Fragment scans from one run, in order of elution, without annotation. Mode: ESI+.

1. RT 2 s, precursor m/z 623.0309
m/z | intensity
----- | -----
105.983 | 15
125.989 | 15
264.943 | 16
278.156 | 18
331.955 | 10
349.966 | 18
353.953 | 16
393.964 | 12
397.030 | 15
408.964 | 12
413.974 | 12
415.977 | 20
455.993 | 23
457.979 | 15
475.992 | 29
477.987 | 27
480.347 | 15
494.012 | 13
540.008 | 62
541.011 | 14
558.016 | 11
623.030 | 100

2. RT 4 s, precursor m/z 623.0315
m/z | intensity
----- | -----
248.970 | 15
266.924 | 18
289.941 | 22
315.947 | 16
329.964 | 14
331.957 | 19
351.961 | 21
353.957 | 11
393.970 | 12
395.961 | 13
413.978 | 16
415.972 | 11
455.985 | 18
457.969 | 14
475.994 | 22
477.007 | 15
477.990 | 35
478.970 | 17
478.994 | 19
540.006 | 100
540.119 | 18
541.007 | 27
558.018 | 49
559.019 | 16
597.122 | 16
623.033 | 92

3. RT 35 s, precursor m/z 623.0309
m/z | intensity
----- | -----
208.962 | 11
269.929 | 14
289.945 | 23
290.927 | 9
310.022 | 14
331.954 | 25
333.953 | 15
351.961 | 11
353.959 | 10
354.935 | 12
372.933 | 14
393.973 | 13
411.974 | 14
414.961 | 17
415.971 | 14
456.987 | 10
457.988 | 32
475.997 | 24
476.993 | 14
477.989 | 34
478.987 | 18
483.843 | 14
494.003 | 10
540.007 | 100
541.005 | 12
551.713 | 16
558.014 | 41
559.018 | 11
623.029 | 86

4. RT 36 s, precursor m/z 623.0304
m/z | intensity
----- | -----
248.921 | 12
289.949 | 19
329.961 | 9
333.949 | 11
351.959 | 10
353.951 | 12
354.944 | 11
393.973 | 13
413.979 | 9
457.991 | 12
475.994 | 23
477.991 | 34
478.986 | 14
540.008 | 65
541.021 | 25
558.022 | 10
560.027 | 13
602.008 | 8
623.029 | 100

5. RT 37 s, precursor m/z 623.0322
m/z | intensity
----- | -----
125.992 | 21
186.966 | 20
248.918 | 27
269.937 | 23
287.967 | 23
289.940 | 18
290.928 | 19
329.958 | 18
331.943 | 15
349.973 | 23
352.958 | 22
393.965 | 26
411.986 | 26
413.982 | 15
415.969 | 16
430.730 | 23
455.987 | 19
456.081 | 23
475.992 | 33
477.985 | 79
496.052 | 22
540.007 | 100
542.014 | 18
558.012 | 72
623.030 | 85

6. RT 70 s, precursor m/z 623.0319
m/z | intensity
----- | -----
145.998 | 16
171.046 | 18
247.934 | 18
274.930 | 22
284.910 | 20
290.923 | 40
291.936 | 33
291.993 | 17
311.942 | 17
313.218 | 19
331.955 | 33
345.969 | 19
351.958 | 44
353.958 | 24
369.158 | 18
379.720 | 17
393.972 | 40
395.964 | 22
413.980 | 19
415.970 | 44
439.988 | 17
442.004 | 23
455.975 | 26
466.859 | 21
475.999 | 30
476.995 | 21
477.989 | 68
478.988 | 30
484.237 | 16
496.000 | 19
540.014 | 100
540.634 | 17
541.011 | 28
558.014 | 33
615.728 | 19
623.026 | 99

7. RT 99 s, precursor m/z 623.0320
m/z | intensity
----- | -----
74.039 | 10
125.991 | 15
227.988 | 11
245.262 | 14
248.977 | 11
269.930 | 10
270.985 | 10
304.953 | 12
309.952 | 11
311.942 | 11
333.946 | 10
334.842 | 10
353.990 | 17
373.968 | 12
394.041 | 13
395.963 | 12
408.849 | 11
413.973 | 20
414.957 | 14
415.966 | 30
416.781 | 11
455.987 | 15
462.270 | 12
475.995 | 20
476.998 | 12
477.986 | 38
484.687 | 11
497.993 | 13
508.378 | 13
539.687 | 10
540.006 | 77
541.019 | 13
558.014 | 41
559.017 | 11
570.733 | 12
623.030 | 100

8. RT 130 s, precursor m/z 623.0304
m/z | intensity
----- | -----
127.985 | 13
147.954 | 14
245.941 | 10
248.915 | 10
254.979 | 10
292.922 | 12
292.982 | 12
327.984 | 13
331.948 | 16
333.011 | 13
333.949 | 17
351.962 | 11
367.864 | 10
393.967 | 18
395.983 | 12
413.970 | 14
425.359 | 11
437.909 | 12
442.685 | 11
455.981 | 14
475.994 | 14
476.989 | 12
477.989 | 21
495.990 | 14
539.063 | 14
540.007 | 61
540.089 | 11
540.860 | 12
541.012 | 17
558.016 | 29
559.017 | 13
560.107 | 11
583.714 | 10
598.765 | 10
609.769 | 11
623.030 | 100

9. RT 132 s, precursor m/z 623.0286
m/z | intensity
----- | -----
125.998 | 12
127.992 | 13
163.974 | 11
183.952 | 13
207.980 | 12
252.926 | 11
290.009 | 11
292.923 | 12
314.778 | 11
332.953 | 12
352.952 | 11
371.964 | 15
374.028 | 11
374.836 | 12
391.972 | 12
393.973 | 24
404.683 | 11
413.979 | 12
415.979 | 14
416.030 | 14
440.212 | 12
444.959 | 11
455.991 | 20
456.085 | 11
457.996 | 12
468.995 | 14
475.076 | 11
475.999 | 41
477.989 | 34
478.031 | 17
480.137 | 12
540.004 | 100
541.019 | 11
558.021 | 40
584.915 | 12
623.029 | 73

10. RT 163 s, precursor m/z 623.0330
m/z | intensity
----- | -----
63.917 | 12
125.992 | 12
212.909 | 14
287.955 | 12
293.932 | 13
295.198 | 12
296.881 | 16
305.981 | 11
308.993 | 14
309.951 | 16
327.930 | 20
351.958 | 15
368.971 | 15
373.963 | 16
391.983 | 16
393.972 | 19
399.891 | 13
413.986 | 12
415.984 | 37
455.546 | 15
455.991 | 19
457.996 | 18
464.902 | 13
468.927 | 15
471.781 | 12
475.989 | 29
477.029 | 12
477.990 | 74
478.983 | 11
538.009 | 13
540.007 | 100
541.018 | 22
558.021 | 17
559.027 | 14
612.767 | 13
623.031 | 63

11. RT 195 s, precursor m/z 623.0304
m/z | intensity
----- | -----
125.994 | 26
166.006 | 25
186.965 | 28
189.958 | 29
191.961 | 22
227.931 | 27
229.991 | 25
242.973 | 22
250.911 | 22
271.938 | 28
309.042 | 25
331.958 | 21
350.944 | 24
351.963 | 24
354.946 | 28
365.998 | 21
384.768 | 37
393.974 | 25
396.812 | 21
396.947 | 22
398.965 | 29
415.978 | 22
416.951 | 45
451.055 | 24
454.782 | 27
475.998 | 38
477.987 | 65
478.079 | 26
540.003 | 90
540.993 | 22
558.017 | 29
563.198 | 24
591.698 | 24
607.792 | 24
617.292 | 21
623.028 | 100

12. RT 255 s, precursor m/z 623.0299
m/z | intensity
----- | -----
135.005 | 12
170.986 | 14
209.966 | 14
248.175 | 17
266.839 | 12
277.023 | 14
286.893 | 13
290.931 | 13
313.812 | 14
319.191 | 15
329.971 | 16
331.951 | 14
352.943 | 13
355.933 | 16
393.966 | 21
407.090 | 13
413.981 | 22
414.957 | 13
415.972 | 19
435.981 | 12
436.782 | 13
445.064 | 12
455.997 | 33
456.994 | 13
475.982 | 25
477.989 | 42
478.997 | 14
480.007 | 14
526.113 | 14
526.834 | 16
540.009 | 89
558.014 | 22
562.156 | 13
603.028 | 12
611.876 | 14
623.032 | 100

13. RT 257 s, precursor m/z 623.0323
m/z | intensity
----- | -----
110.069 | 16
148.964 | 17
184.983 | 15
185.947 | 15
204.973 | 33
225.988 | 15
245.932 | 16
246.955 | 15
267.956 | 15
278.896 | 18
290.919 | 21
291.934 | 14
329.971 | 17
331.955 | 24
351.956 | 24
353.958 | 21
359.023 | 16
393.971 | 19
394.022 | 15
396.959 | 19
415.968 | 29
416.958 | 15
417.954 | 14
455.988 | 20
457.990 | 15
476.003 | 17
476.039 | 19
477.993 | 46
494.002 | 14
519.999 | 15
539.050 | 15
540.005 | 77
541.013 | 18
558.010 | 60
619.205 | 14
623.034 | 100

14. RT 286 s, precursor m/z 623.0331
m/z | intensity
----- | -----
127.988 | 30
164.981 | 21
247.925 | 26
250.970 | 24
269.938 | 37
270.982 | 23
289.945 | 24
308.162 | 28
309.951 | 23
312.009 | 24
329.963 | 25
333.980 | 32
336.948 | 32
347.031 | 26
349.962 | 22
351.951 | 23
353.960 | 25
393.974 | 22
411.970 | 25
413.972 | 30
414.956 | 31
416.948 | 24
418.248 | 24
433.971 | 25
455.981 | 40
456.056 | 24
476.002 | 66
477.995 | 53
489.843 | 28
498.096 | 22
520.010 | 27
540.007 | 98
540.991 | 25
558.019 | 78
559.024 | 22
623.037 | 100

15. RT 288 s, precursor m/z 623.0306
m/z | intensity
----- | -----
125.990 | 20
164.927 | 14
167.081 | 16
168.970 | 14
186.968 | 15
218.932 | 15
229.928 | 14
234.892 | 18
246.984 | 15
265.954 | 16
269.943 | 14
272.999 | 16
288.934 | 27
291.939 | 25
307.151 | 17
310.018 | 14
311.946 | 16
340.962 | 16
353.955 | 14
354.926 | 16
389.042 | 14
411.985 | 17
413.973 | 15
415.976 | 30
418.951 | 21
455.987 | 18
464.975 | 16
475.998 | 21
477.989 | 47
496.987 | 20
504.751 | 16
540.010 | 86
558.013 | 37
559.026 | 18
563.005 | 15
623.031 | 100

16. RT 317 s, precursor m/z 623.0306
m/z | intensity
----- | -----
206.976 | 13
207.984 | 12
243.953 | 15
254.928 | 13
266.911 | 13
289.962 | 15
321.145 | 11
322.985 | 18
333.944 | 14
337.101 | 15
351.012 | 11
351.968 | 19
356.189 | 13
386.014 | 12
393.975 | 11
395.978 | 12
400.277 | 15
415.972 | 13
421.021 | 19
436.945 | 14
454.766 | 12
455.988 | 16
457.976 | 12
459.000 | 12
475.989 | 22
477.995 | 30
478.102 | 17
508.339 | 15
512.020 | 13
533.347 | 14
540.009 | 53
541.008 | 19
558.013 | 21
567.040 | 11
620.067 | 13
623.033 | 100

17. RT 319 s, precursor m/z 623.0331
m/z | intensity
----- | -----
118.918 | 32
140.069 | 23
149.008 | 32
152.968 | 23
191.001 | 24
206.925 | 24
263.909 | 22
269.943 | 24
287.944 | 23
290.013 | 25
290.921 | 23
291.956 | 23
304.919 | 24
307.960 | 24
335.920 | 27
351.968 | 23
354.900 | 26
354.945 | 29
392.918 | 25
393.964 | 57
414.965 | 21
415.982 | 31
417.013 | 23
433.975 | 27
444.960 | 23
457.981 | 34
475.986 | 41
476.058 | 23
477.987 | 60
488.889 | 23
540.004 | 100
540.098 | 24
542.022 | 24
558.012 | 43
621.247 | 30
623.030 | 84

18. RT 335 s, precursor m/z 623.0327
m/z | intensity
----- | -----
168.000 | 17
204.973 | 17
225.991 | 18
228.968 | 15
236.076 | 13
288.927 | 15
290.040 | 15
291.925 | 16
312.972 | 13
326.999 | 13
327.775 | 16
331.953 | 16
332.003 | 18
333.941 | 16
336.780 | 14
338.950 | 14
352.018 | 21
353.956 | 15
368.921 | 14
393.974 | 44
423.234 | 15
457.989 | 14
475.998 | 21
477.827 | 13
477.994 | 51
478.968 | 26
483.921 | 14
504.121 | 14
540.003 | 100
558.021 | 13
559.026 | 14
562.882 | 16
571.639 | 13
621.329 | 15
621.418 | 92
623.031 | 66

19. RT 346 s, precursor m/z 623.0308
m/z | intensity
----- | -----
159.093 | 22
165.132 | 25
205.078 | 17
244.929 | 19
269.936 | 22
274.930 | 24
288.931 | 38
291.936 | 18
309.266 | 21
309.952 | 24
329.037 | 19
331.949 | 32
349.967 | 19
373.966 | 35
374.817 | 18
374.917 | 17
374.975 | 20
393.970 | 25
410.394 | 20
413.976 | 45
415.966 | 26
455.966 | 20
476.003 | 19
477.992 | 51
510.955 | 20
540.009 | 100
540.117 | 21
540.999 | 18
542.013 | 18
544.719 | 18
558.027 | 34
564.998 | 17
586.633 | 20
614.830 | 18
621.444 | 18
623.028 | 42

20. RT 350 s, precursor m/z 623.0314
m/z | intensity
----- | -----
145.998 | 20
149.025 | 18
181.054 | 26
186.962 | 27
217.112 | 25
246.918 | 20
265.944 | 24
266.933 | 17
268.938 | 24
268.993 | 25
284.947 | 17
284.994 | 18
287.951 | 29
331.949 | 18
334.006 | 17
336.944 | 21
352.946 | 17
354.016 | 17
393.978 | 17
415.967 | 18
423.971 | 21
434.978 | 21
435.969 | 18
439.075 | 17
455.986 | 32
475.220 | 17
475.987 | 22
521.006 | 24
536.957 | 18
540.000 | 66
541.001 | 17
541.036 | 23
558.020 | 32
610.113 | 22
621.431 | 19
623.031 | 100

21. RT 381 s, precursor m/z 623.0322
m/z | intensity
----- | -----
125.988 | 15
135.001 | 12
204.976 | 13
215.128 | 15
227.131 | 16
228.905 | 15
250.926 | 13
261.904 | 17
270.920 | 17
284.944 | 18
287.011 | 15
291.939 | 18
297.193 | 12
305.957 | 13
331.952 | 13
332.703 | 13
349.977 | 17
371.986 | 15
373.978 | 15
390.907 | 12
393.968 | 20
395.984 | 16
410.048 | 12
413.978 | 14
414.977 | 16
415.973 | 20
427.021 | 19
455.982 | 20
475.991 | 28
477.992 | 27
493.250 | 16
509.002 | 15
540.007 | 78
540.998 | 23
585.035 | 15
623.027 | 100

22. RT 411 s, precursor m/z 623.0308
m/z | intensity
----- | -----
110.111 | 18
124.005 | 22
125.992 | 24
135.001 | 18
145.995 | 25
221.057 | 30
281.822 | 22
290.942 | 26
306.928 | 22
324.094 | 18
327.952 | 18
352.945 | 23
353.045 | 19
355.713 | 20
373.951 | 27
392.788 | 21
393.980 | 23
394.969 | 29
395.962 | 19
413.972 | 18
415.977 | 34
417.971 | 18
427.029 | 17
443.815 | 18
447.054 | 21
455.996 | 23
476.065 | 19
476.738 | 24
477.989 | 37
519.981 | 26
540.005 | 88
540.098 | 22
558.013 | 21
602.014 | 21
620.392 | 18
623.029 | 100

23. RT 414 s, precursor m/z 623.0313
m/z | intensity
----- | -----
95.096 | 22
158.970 | 30
167.074 | 23
173.195 | 26
183.949 | 19
206.970 | 22
216.968 | 21
220.936 | 19
236.831 | 19
248.927 | 19
249.907 | 23
264.281 | 24
268.990 | 24
286.927 | 21
288.995 | 21
291.939 | 21
308.023 | 23
309.948 | 28
311.953 | 20
312.002 | 25
331.001 | 21
331.946 | 28
353.958 | 24
370.205 | 21
394.966 | 26
413.982 | 23
416.003 | 21
473.432 | 24
477.991 | 49
496.022 | 21
536.110 | 19
540.010 | 72
541.011 | 22
541.989 | 27
558.017 | 29
623.029 | 100

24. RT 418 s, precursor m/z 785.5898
m/z | intensity
----- | -----
120.967 | 12
124.999 | 8
142.942 | 12
145.048 | 16
167.043 | 13
184.074 | 100
184.108 | 12
185.073 | 13
198.863 | 13
211.126 | 10
277.212 | 10
335.934 | 8
352.283 | 15
371.710 | 16
372.922 | 9
392.926 | 11
414.876 | 10
415.241 | 9
430.780 | 15
434.741 | 13
441.118 | 8
513.190 | 10
519.745 | 11
596.467 | 12
599.490 | 12
599.933 | 10
603.502 | 11
667.052 | 10
680.483 | 13
722.481 | 11
723.489 | 13
727.615 | 9
765.044 | 10
769.995 | 9
781.547 | 8
785.584 | 11

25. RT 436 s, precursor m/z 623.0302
m/z | intensity
----- | -----
86.098 | 26
138.907 | 21
165.032 | 21
188.021 | 19
191.950 | 22
242.289 | 27
267.938 | 27
270.979 | 21
273.241 | 21
274.936 | 19
283.288 | 24
308.944 | 27
310.007 | 21
327.955 | 19
352.932 | 23
391.048 | 20
392.981 | 18
393.962 | 25
394.971 | 19
413.979 | 34
415.969 | 23
428.674 | 20
445.001 | 24
455.992 | 23
456.034 | 28
456.986 | 23
475.989 | 43
476.082 | 27
481.179 | 22
483.161 | 24
494.020 | 19
540.010 | 60
558.018 | 66
619.428 | 20
621.438 | 23
623.032 | 100

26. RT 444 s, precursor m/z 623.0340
m/z | intensity
----- | -----
105.994 | 25
115.960 | 23
125.992 | 17
164.937 | 20
248.982 | 17
264.290 | 23
266.881 | 17
306.966 | 27
350.867 | 19
352.932 | 17
393.966 | 25
394.855 | 27
395.961 | 17
415.975 | 44
428.678 | 17
432.903 | 19
452.818 | 19
457.980 | 19
461.800 | 19
475.987 | 19
477.993 | 17
478.975 | 16
496.930 | 19
502.970 | 18
510.097 | 25
518.930 | 19
536.823 | 24
540.010 | 100
541.013 | 24
544.635 | 17
558.008 | 22
565.134 | 22
617.505 | 32
620.368 | 29
621.205 | 28
623.038 | 83

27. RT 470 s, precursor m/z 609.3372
m/z | intensity
----- | -----
132.985 | 7
164.930 | 6
180.956 | 5
184.068 | 9
198.852 | 6
232.986 | 8
233.080 | 7
236.926 | 5
319.192 | 6
329.174 | 7
332.026 | 8
334.144 | 9
339.042 | 4
373.191 | 7
394.101 | 6
409.046 | 3
417.305 | 7
425.470 | 4
439.280 | 5
440.823 | 6
479.847 | 5
511.652 | 5
556.886 | 5
596.657 | 4
607.406 | 4
609.339 | 100

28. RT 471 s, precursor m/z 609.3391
m/z | intensity
----- | -----
146.977 | 6
177.123 | 10
184.076 | 7
184.986 | 8
221.149 | 6
242.283 | 7
264.277 | 4
302.829 | 3
340.860 | 6
343.249 | 7
353.258 | 6
371.833 | 7
380.868 | 6
401.989 | 5
402.906 | 6
408.753 | 4
421.237 | 7
425.396 | 3
501.091 | 6
508.653 | 4
508.841 | 3
517.998 | 5
564.695 | 7
606.382 | 6
607.328 | 8
609.342 | 100

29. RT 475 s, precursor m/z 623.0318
m/z | intensity
----- | -----
125.994 | 37
146.000 | 26
164.930 | 27
184.068 | 34
186.962 | 49
211.002 | 31
222.885 | 29
236.959 | 37
252.263 | 38
264.270 | 51
265.271 | 60
266.281 | 28
276.941 | 28
290.935 | 28
304.974 | 27
309.004 | 37
321.227 | 29
352.940 | 75
352.970 | 43
353.987 | 31
393.977 | 40
411.204 | 39
456.001 | 26
475.995 | 60
477.985 | 80
486.953 | 37
539.918 | 42
540.002 | 94
558.013 | 31
558.430 | 31
579.213 | 27
585.998 | 33
619.369 | 26
619.448 | 32
621.406 | 32
623.041 | 100

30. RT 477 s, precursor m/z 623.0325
m/z | intensity
----- | -----
96.079 | 27
100.000 | 24
103.006 | 42
110.038 | 32
125.990 | 24
126.054 | 30
146.975 | 32
189.964 | 33
215.907 | 26
232.922 | 26
247.928 | 23
252.264 | 24
264.275 | 29
288.934 | 33
307.967 | 26
337.956 | 27
340.387 | 27
345.969 | 32
393.344 | 29
393.975 | 25
415.970 | 28
416.961 | 28
431.317 | 27
450.288 | 34
455.987 | 32
476.998 | 29
477.995 | 57
485.927 | 28
507.349 | 23
540.005 | 41
540.057 | 58
541.002 | 64
558.016 | 81
620.447 | 47
621.425 | 28
623.033 | 100

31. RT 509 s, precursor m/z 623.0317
m/z | intensity
----- | -----
107.078 | 29
125.994 | 25
157.069 | 26
186.954 | 28
188.963 | 30
208.965 | 23
237.106 | 24
240.270 | 21
252.265 | 31
259.161 | 25
263.054 | 30
264.269 | 100
265.270 | 25
282.276 | 26
290.006 | 26
310.932 | 21
359.155 | 21
360.117 | 30
378.869 | 22
379.209 | 30
416.039 | 29
434.038 | 35
437.062 | 25
442.134 | 23
443.255 | 23
477.976 | 40
522.087 | 27
540.004 | 59
541.014 | 29
558.026 | 28
558.069 | 23
574.854 | 20
604.612 | 26
619.439 | 21
621.508 | 26
623.036 | 45

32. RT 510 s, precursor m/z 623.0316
m/z | intensity
----- | -----
109.104 | 25
117.091 | 19
123.040 | 25
164.930 | 17
206.982 | 25
242.100 | 23
252.262 | 22
254.916 | 19
264.272 | 100
265.268 | 37
283.285 | 24
290.921 | 18
309.955 | 31
311.002 | 23
312.993 | 17
313.074 | 29
326.241 | 19
331.942 | 20
350.953 | 17
377.188 | 20
393.970 | 17
394.986 | 23
413.153 | 20
455.992 | 25
457.033 | 17
475.986 | 40
477.990 | 55
496.013 | 26
534.156 | 16
540.005 | 74
540.940 | 19
558.014 | 30
582.999 | 18
585.666 | 17
604.592 | 18
621.360 | 17

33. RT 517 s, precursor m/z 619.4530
m/z | intensity
----- | -----
115.078 | 63
117.091 | 100
175.138 | 94
206.130 | 46
233.174 | 26
233.803 | 56
234.177 | 51
236.238 | 82
243.159 | 70
255.154 | 47
264.266 | 83
265.268 | 54
282.277 | 48
332.210 | 26
415.970 | 46
430.912 | 70
454.728 | 40
458.351 | 63
477.941 | 32
481.341 | 58
486.768 | 43
490.296 | 38
530.587 | 26
540.006 | 35
547.031 | 55
574.590 | 49
586.587 | 81
603.581 | 44
604.601 | 96
605.614 | 39
615.575 | 62
616.996 | 30
617.579 | 52

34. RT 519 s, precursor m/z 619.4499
m/z | intensity
----- | -----
101.092 | 63
117.089 | 36
146.111 | 50
156.971 | 26
175.127 | 46
183.868 | 61
243.938 | 31
252.266 | 42
264.272 | 100
282.282 | 42
283.275 | 51
286.304 | 27
291.216 | 52
291.983 | 29
306.134 | 39
325.283 | 43
341.363 | 47
342.841 | 45
407.295 | 40
477.511 | 40
477.971 | 39
478.984 | 39
506.346 | 46
513.069 | 62
513.330 | 36
516.510 | 52
530.330 | 34
540.006 | 34
548.930 | 34
561.487 | 28
580.697 | 46
585.055 | 47
600.011 | 31
604.594 | 62
605.611 | 39
617.574 | 31

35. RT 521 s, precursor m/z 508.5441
m/z | intensity
----- | -----
172.166 | 8
173.020 | 7
184.073 | 7
192.195 | 7
197.196 | 4
221.137 | 11
240.263 | 4
256.265 | 17
256.301 | 5
275.118 | 11
283.985 | 7
284.300 | 5
286.836 | 6
295.854 | 11
322.350 | 7
457.674 | 4
462.984 | 8
484.876 | 6
491.036 | 3
491.362 | 5
493.550 | 4
505.130 | 4
505.564 | 6
506.283 | 8
506.525 | 5
508.545 | 100

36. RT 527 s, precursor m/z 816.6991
m/z | intensity
----- | -----
97.005 | 7
98.987 | 9
125.000 | 15
159.048 | 9
181.828 | 8
184.074 | 100
185.073 | 6
239.229 | 7
264.272 | 10
287.260 | 6
299.262 | 6
350.211 | 6
366.200 | 9
380.313 | 7
399.216 | 10
474.739 | 8
501.789 | 7
508.544 | 8
527.331 | 8
561.444 | 6
577.522 | 7
592.526 | 6
616.621 | 7
627.513 | 8
646.073 | 8
676.632 | 6
694.545 | 7
695.525 | 7
729.970 | 8
763.527 | 8
771.523 | 6
783.529 | 7
796.632 | 7
812.521 | 10
813.529 | 6
814.525 | 7

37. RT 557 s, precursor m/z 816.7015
m/z | intensity
----- | -----
86.094 | 5
151.144 | 5
164.010 | 11
184.072 | 100
185.080 | 7
186.077 | 14
190.897 | 6
209.949 | 6
213.121 | 6
231.950 | 5
239.239 | 6
265.273 | 5
295.205 | 5
343.320 | 5
434.323 | 4
440.234 | 5
465.190 | 6
549.485 | 4
577.510 | 6
578.524 | 6
616.602 | 4
620.632 | 5
628.506 | 5
629.538 | 5
675.531 | 6
675.624 | 9
694.525 | 4
695.516 | 7
697.310 | 5
721.473 | 5
723.519 | 5
758.545 | 4
762.510 | 7
771.458 | 5
797.694 | 5
812.588 | 4

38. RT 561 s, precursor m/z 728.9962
m/z | intensity
----- | -----
80.055 | 6
80.945 | 5
86.094 | 5
88.051 | 7
100.087 | 5
117.096 | 7
131.037 | 6
175.131 | 6
184.074 | 100
185.078 | 5
186.123 | 7
187.128 | 7
203.127 | 6
233.173 | 9
291.216 | 13
297.169 | 6
308.274 | 6
337.271 | 6
338.332 | 5
349.255 | 5
401.268 | 5
415.293 | 5
420.817 | 6
429.279 | 6
505.340 | 5
587.537 | 12
588.542 | 5
588.599 | 4
589.524 | 9
591.528 | 11
606.583 | 5
679.446 | 5
685.432 | 13
686.452 | 7
703.438 | 6
726.517 | 5

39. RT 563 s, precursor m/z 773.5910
m/z | intensity
----- | -----
55.966 | 8
109.110 | 8
113.137 | 9
114.891 | 8
122.976 | 10
131.083 | 8
146.981 | 16
184.074 | 100
185.081 | 9
193.031 | 7
198.088 | 8
217.065 | 9
242.193 | 9
270.253 | 9
277.232 | 10
341.303 | 8
343.312 | 10
508.720 | 7
518.998 | 10
524.178 | 9
575.516 | 8
578.515 | 8
579.510 | 7
589.096 | 7
597.482 | 15
611.897 | 8
618.513 | 7
628.529 | 16
629.546 | 21
630.548 | 12
637.547 | 9
660.569 | 9
723.512 | 9
757.536 | 8
758.565 | 10
773.596 | 7

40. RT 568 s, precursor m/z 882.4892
m/z | intensity
----- | -----
102.088 | 13
104.106 | 15
125.922 | 15
166.945 | 13
184.071 | 27
207.992 | 12
266.002 | 12
283.018 | 23
284.022 | 11
296.983 | 12
303.985 | 12
305.979 | 100
306.985 | 21
307.979 | 12
420.107 | 12
428.225 | 13
545.233 | 12
577.499 | 14
579.524 | 14
592.531 | 13
595.452 | 13
603.526 | 24
604.562 | 12
613.446 | 16
623.551 | 16
626.259 | 12
627.262 | 14
627.537 | 30
628.265 | 13
742.516 | 12
763.505 | 15
783.729 | 14
808.621 | 12
874.504 | 13
880.479 | 16
882.494 | 41

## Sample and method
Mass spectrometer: maXis
Run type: blank
Dataset: CF Strains ASM Media
